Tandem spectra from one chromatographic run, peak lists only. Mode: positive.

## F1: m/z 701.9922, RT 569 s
strong (>30%): 101.095 117.092 124.083 157.124 284.814 681.983 683.445 698.447 698.969
medium (5-30%): 77.039 115.077 162.052 177.114 206.144 215.161 235.159 255.157 276.058 297.279 309.186 323.011 371.249 449.401 545.370 640.951 682.468 700.001 700.476

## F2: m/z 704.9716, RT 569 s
strong (>30%): 704.972
medium (5-30%): 80.057 108.085 117.092 132.109 133.838 142.941 150.862 157.124 215.164 231.155 255.168 274.211 285.817 295.188 299.071 362.784 365.979 372.910 399.280 471.184 551.328 563.248 585.380 602.008 652.966 681.476 681.963

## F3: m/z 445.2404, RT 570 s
strong (>30%): 443.333 445.243
medium (5-30%): 80.947 107.968 117.023 119.986 142.948 144.005 162.914 189.127 213.171 217.051 274.936 283.151 289.120 299.146 302.826 317.207 318.990 341.186 354.906 377.113 391.245 399.235 399.288 408.131 443.139 443.291

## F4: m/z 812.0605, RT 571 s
strong (>30%): 87.046 88.048 117.090 145.087 200.123 203.130 255.151 261.169
medium (5-30%): 45.057 87.016 108.085 115.078 133.092 229.139 233.173 316.210 342.198 349.255 359.206 369.792 415.821 417.247 425.317 457.282 649.412 708.174 748.487 792.537

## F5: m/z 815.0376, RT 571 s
strong (>30%): 815.037
medium (5-30%): 87.047 88.050 116.079 175.128 186.123 200.122 203.127 229.140 233.188 258.167 261.169 305.982 319.220 399.232 417.246 573.354 593.397 648.402 786.519 792.528
weak (<5%): 172.038 184.052 206.136 310.926 369.796 400.230 601.024

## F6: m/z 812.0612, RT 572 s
strong (>30%): 87.048 117.094 200.122 203.129 261.171 475.291
medium (5-30%): 87.007 137.115 145.088 173.120 204.130 233.177 233.212 255.158 341.200 359.200 371.248 417.245 487.333 533.326 591.374 647.405 661.440 765.500 766.512 790.777 792.013 792.526

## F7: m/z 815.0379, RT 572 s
strong (>30%): 815.037
medium (5-30%): 87.046 87.083 168.108 196.860 198.870 200.121 201.121 203.127 233.175 258.168 261.167 262.167 264.180 287.183 291.218 316.203 319.212 341.196 359.200 417.239 445.445 475.297 499.273 573.362 647.395 792.023 813.245

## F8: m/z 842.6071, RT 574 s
strong (>30%): 87.046 100.118 117.092 118.100 139.077 175.135 186.124 206.142 233.175 275.213 286.820 291.210 340.914 505.335 756.520 757.045 795.550 814.525 815.060 817.031
medium (5-30%): 100.080 411.193 448.296 622.429 680.513 737.497 757.002 815.321

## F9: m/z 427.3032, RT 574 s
strong (>30%): 427.303
medium (5-30%): 82.948 120.084 133.087 139.121 139.955 164.919 172.069 184.886 186.889 203.049 207.100 219.051 226.061 231.089 238.095 239.080 286.995 310.205 312.235 349.203 371.147 381.310 381.835 414.408 419.014 424.444 425.165

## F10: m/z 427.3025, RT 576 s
strong (>30%): 427.305
medium (5-30%): 118.973 127.077 141.089 142.898 146.906 170.140 186.891 190.099 190.996 195.109 204.908 228.242 230.114 232.109 247.001 249.071 259.958 261.142 287.143 344.092 371.159 372.166 384.964 388.024 410.122 425.157 425.378

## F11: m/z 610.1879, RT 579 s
strong (>30%): 167.057 239.097 285.012 299.062 355.071 356.073
medium (5-30%): 149.045 150.045 221.088 222.090 240.097 267.000 268.979 281.052 286.012 287.011 300.061 301.062 303.019 344.983 357.069 358.073 359.029 373.084 400.983 415.040 418.997 420.002

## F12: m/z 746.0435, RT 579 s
strong (>30%): 80.951 115.077 157.123 175.139 176.140 177.120 184.886 190.085 193.148 195.001 233.191 242.985 254.826 261.180 319.933 335.005 429.278 433.009 436.973 457.130 458.287 465.031 465.310 641.441 687.204 689.431 726.180 743.391

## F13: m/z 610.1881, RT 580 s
strong (>30%): 149.045 221.087 239.096 285.010 286.014 299.064 355.071 356.074 419.000
medium (5-30%): 107.967 167.058 225.046 240.100 241.096 267.005 281.055 300.064 301.062 303.021 326.970 344.976 357.069 400.984 415.038 416.040 419.999 420.995 490.063

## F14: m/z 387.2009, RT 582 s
strong (>30%): 387.201
medium (5-30%): 70.005 80.951 82.946 119.093 133.090 136.118 149.032 167.953 169.819 183.061 218.921 231.107 267.067 268.958 283.159 283.992 284.163 296.194 314.393 341.194 342.200 343.197 371.182 385.218 385.254 385.290 385.409

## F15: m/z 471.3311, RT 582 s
strong (>30%): 471.330
medium (5-30%): 80.951 123.949 152.086 162.055 162.906 165.929 171.200 175.029 200.862 202.008 204.917 210.161 220.061 230.987 257.005 262.831 302.153 303.800 306.825 331.217 411.182 424.006 425.293 452.205 469.023 469.306 469.358

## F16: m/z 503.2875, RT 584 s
strong (>30%): 503.286
medium (5-30%): 90.978 96.049 107.972 110.075 133.067 163.915 173.059 177.072 184.892 189.013 195.104 200.100 201.049 220.917 231.156 296.954 338.782 343.190 385.172 399.240 447.227 456.999 457.277 481.883 483.276 488.060 501.346

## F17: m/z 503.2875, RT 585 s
strong (>30%): 503.287
medium (5-30%): 117.987 145.026 156.947 166.094 196.871 200.871 202.857 206.009 210.885 217.082 223.118 241.099 242.846 289.010 319.994 341.980 342.774 343.227 387.301 399.236 415.232 443.337 446.286 457.284 463.011 487.047 501.348

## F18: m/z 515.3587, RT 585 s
strong (>30%): 515.358
medium (5-30%): 101.075 135.035 140.905 158.074 181.952 188.917 191.035 201.147 206.894 232.131 245.103 249.075 270.113 272.973 284.266 298.979 300.938 303.174 342.237 349.104 350.997 399.238 423.283 427.317 469.315 509.768 513.504

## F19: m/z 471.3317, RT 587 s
strong (>30%): 471.331
medium (5-30%): 133.083 168.854 176.072 183.953 184.890 196.865 222.190 225.981 245.060 248.178 251.062 254.983 271.189 284.824 298.000 300.806 332.145 349.320 358.121 358.151 391.318 401.434 425.325 427.259 427.296 453.462 468.434

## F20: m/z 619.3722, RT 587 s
strong (>30%): 477.991 540.010 558.019 619.371
medium (5-30%): 125.993 204.974 226.976 271.949 274.932 290.928 309.948 329.958 331.952 333.948 351.957 354.938 371.969 393.972 413.983 415.974 455.997 457.989 475.996 538.011 540.103 541.020 559.015 559.522

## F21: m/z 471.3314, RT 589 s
strong (>30%): 471.332
medium (5-30%): 80.951 107.970 133.063 134.018 134.110 170.968 173.036 183.961 184.894 184.981 202.065 218.922 227.028 247.005 252.083 258.742 275.162 279.053 280.074 293.209 305.241 326.143 344.983 355.153 372.110 387.239 469.307

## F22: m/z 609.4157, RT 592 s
strong (>30%): 77.983 118.097 148.043 158.965 208.890 216.920 218.918 233.170 241.895 247.168 295.162 313.188 313.197 355.071 356.070 378.146 389.249 418.999 422.023 524.321 525.349 563.376 574.377 583.916 588.387 609.415

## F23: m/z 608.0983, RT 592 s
strong (>30%): 82.951 87.046 117.095 167.073 184.889 198.915 205.130 216.952 254.998 255.155 257.955 267.011 310.309 315.228 371.239 380.243 429.285 458.291 588.879 603.889 605.385 605.428 606.109

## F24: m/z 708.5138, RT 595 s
strong (>30%): 439.207 495.266 551.331 552.332 607.393 608.395 663.456 664.458
medium (5-30%): 117.094 138.906 158.963 206.893 216.921 226.953 254.826 268.852 383.141 413.987 439.077 440.198 496.271 553.331 609.394 659.630 665.456 706.431 706.467 706.504

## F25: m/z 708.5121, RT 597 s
strong (>30%): 495.264 496.276 551.330 607.392 663.456
medium (5-30%): 107.973 130.972 216.924 218.919 242.843 254.143 300.857 310.908 382.871 389.838 437.886 439.202 440.201 497.271 552.329 553.332 608.392 609.394 664.457 665.468 705.965 706.474 708.502

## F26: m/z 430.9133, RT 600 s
strong (>30%): 90.978 158.965 226.950
medium (5-30%): 59.948 133.087 159.001 170.972 184.889 188.078 197.140 227.949 232.077 238.990 251.037 259.085 268.060 270.054 293.058 299.259 303.133 309.096 341.147 341.310 350.117 358.144 387.286 429.282 429.362

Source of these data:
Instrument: maxis
Preparation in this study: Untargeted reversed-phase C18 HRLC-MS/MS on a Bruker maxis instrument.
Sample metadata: medium: CA-MHB; run type: medium control
Title: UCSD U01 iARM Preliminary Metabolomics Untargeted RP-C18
